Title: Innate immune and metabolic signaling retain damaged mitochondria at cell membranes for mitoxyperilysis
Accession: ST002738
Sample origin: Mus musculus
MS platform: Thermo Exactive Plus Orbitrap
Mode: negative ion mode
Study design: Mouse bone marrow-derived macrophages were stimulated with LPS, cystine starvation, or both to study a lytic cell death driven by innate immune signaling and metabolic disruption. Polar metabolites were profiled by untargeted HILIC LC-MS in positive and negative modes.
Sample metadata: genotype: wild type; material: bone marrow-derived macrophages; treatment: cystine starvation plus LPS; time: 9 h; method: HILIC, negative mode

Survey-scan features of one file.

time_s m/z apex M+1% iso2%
863 224.010 6.2e4 - -
863 112.999 3.7e4 - -
863 338.167 3.4e4 - -
866 243.062 6.2e5 8 -
866 258.056 5.2e5 - -
866 167.835 4.8e5 - -
866 257.960 4.3e5 - -
866 290.088 3.2e5 - -
866 259.957 3.2e5 - -
866 279.084 2.6e5 - -
866 300.193 2.5e5 12 -
866 242.078 2.3e5 - -
866 138.860 2.1e5 - -
866 166.064 2.0e5 - -
866 833.467 1.9e5 - -
866 261.952 1.6e5 - -
866 147.068 1.3e5 - -
866 295.076 1.0e5 - -
866 403.113 9.3e4 - -
866 178.018 8.4e4 - -
866 326.065 8.4e4 - -
866 168.061 7.3e4 - -
866 810.945 5.9e4 - -
866 131.866 5.6e4 - -
866 153.031 5.5e4 - -
866 371.230 5.4e4 - -
866 226.007 5.2e4 - -
866 174.829 5.1e4 - -
866 155.046 4.7e4 - -
866 263.950 4.4e4 - -
866 844.977 3.6e4 - -
866 769.900 3.6e4 - -
866 160.878 3.1e4 - -
868 233.060 3.2e5 - -
868 257.133 1.6e5 - -
868 156.847 1.1e5 - -
868 162.785 4.8e4 - -
868 163.040 4.5e4 - -
868 172.827 4.0e4 - -
868 155.911 3.9e4 - -
868 113.061 3.5e4 - -
868 282.005 3.3e4 - -
868 187.061 3.0e4 - -
871 189.034 1.1e5 - -
871 812.872 1.1e5 85 -
871 130.051 1.0e5 - -
871 162.819 8.2e4 - -
871 127.870 7.4e4 - -
871 125.873 6.6e4 - -
871 162.862 5.7e4 - -
871 160.864 5.2e4 - -
871 171.066 4.4e4 - -
873 854.922 1.3e5 68 -
873 720.898 1.2e5 - -
873 850.343 9.6e4 143 -
873 851.841 9.2e4 - -
873 867.929 7.7e4 99 -
873 215.092 3.8e4 - -
873 127.040 3.3e4 - -
875 630.426 8.4e5 - -
875 632.423 8.2e5 - -
875 478.564 7.9e5 - -
875 486.553 7.9e5 - -
875 560.487 7.8e5 - -
875 338.689 7.3e5 - -
875 706.356 6.9e5 - -
875 114.894 6.5e5 - -
875 634.420 5.6e5 - -
875 628.428 5.3e5 - -
875 412.621 4.8e5 - -
875 708.353 4.8e5 - -
875 552.496 3.9e5 - -
875 562.484 2.9e5 - -
875 710.351 2.8e5 - -
875 702.362 2.6e5 - -
875 488.550 2.6e5 - -
875 636.418 2.5e5 - -
875 87.972 2.5e5 - -
875 778.293 2.4e5 - -
875 188.826 1.6e5 - -
875 264.756 1.6e5 - -
875 626.431 1.5e5 - -
875 340.686 1.3e5 - -
875 784.284 1.3e5 - -
875 856.221 1.1e5 - -
875 294.732 1.0e5 - -
875 712.348 9.2e4 - -
875 134.943 9.1e4 - -
875 123.949 9.0e4 - -
875 891.886 8.3e4 57 -
875 106.923 8.2e4 - -
875 220.799 7.8e4 - -
875 117.056 7.8e4 - -
875 135.921 7.5e4 - -
875 292.735 6.6e4 - -
875 316.723 6.3e4 - -
875 296.729 5.2e4 - -
875 887.806 5.1e4 81 -
875 218.802 4.4e4 - -
878 704.359 5.6e5 - -
